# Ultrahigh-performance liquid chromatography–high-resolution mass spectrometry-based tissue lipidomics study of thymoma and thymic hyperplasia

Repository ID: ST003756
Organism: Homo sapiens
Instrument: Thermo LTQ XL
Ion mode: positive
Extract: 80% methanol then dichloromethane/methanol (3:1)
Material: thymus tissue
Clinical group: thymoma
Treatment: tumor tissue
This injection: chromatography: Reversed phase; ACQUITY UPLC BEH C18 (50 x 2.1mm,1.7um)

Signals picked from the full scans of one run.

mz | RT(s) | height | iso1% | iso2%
716.505 | 45 | 2.8e4 | - | -
294.242 | 45 | 2.7e4 | - | -
684.161 | 45 | 2.7e4 | - | -
111.091 | 45 | 2.6e4 | - | -
294.206 | 45 | 2.2e4 | - | -
460.280 | 45 | 2.0e4 | - | -
474.282 | 45 | 1.9e4 | - | -
527.299 | 45 | 1.8e4 | - | -
305.258 | 45 | 1.8e4 | - | -
619.161 | 45 | 1.7e4 | - | -
270.243 | 45 | 1.5e4 | - | -
116.143 | 45 | 1.4e4 | - | -
306.263 | 45 | 1.0e4 | - | -
130.158 | 45 | 1.0e5 | - | -
218.211 | 45 | 8.7e4 | - | -
522.256 | 45 | 2.4e4 | - | -
174.159 | 45 | 1.5e4 | - | -
442.257 | 45 | 1.5e4 | - | -
430.912 | 45 | 1.4e4 | - | -
319.274 | 45 | 1.4e4 | - | -
664.159 | 45 | 1.3e4 | - | -
620.433 | 46 | 5.1e4 | - | -
328.356 | 46 | 4.5e4 | - | -
638.327 | 46 | 4.4e4 | 34 | -
501.278 | 46 | 3.8e4 | - | -
314.341 | 46 | 3.4e4 | - | -
641.362 | 46 | 2.4e4 | - | -
664.459 | 46 | 2.0e4 | - | -
376.319 | 46 | 1.8e4 | - | -
159.027 | 46 | 1.7e4 | - | -
397.199 | 46 | 1.6e4 | - | -
369.346 | 46 | 1.5e4 | - | -
315.300 | 46 | 1.4e4 | - | -
708.485 | 46 | 1.3e4 | - | -
343.331 | 47 | 1.1e5 | - | -
320.255 | 47 | 7.2e4 | - | -
332.330 | 47 | 6.7e4 | 27 | -
537.337 | 47 | 4.6e4 | - | -
597.336 | 47 | 3.6e4 | 48 | -
678.210 | 47 | 2.0e4 | - | -
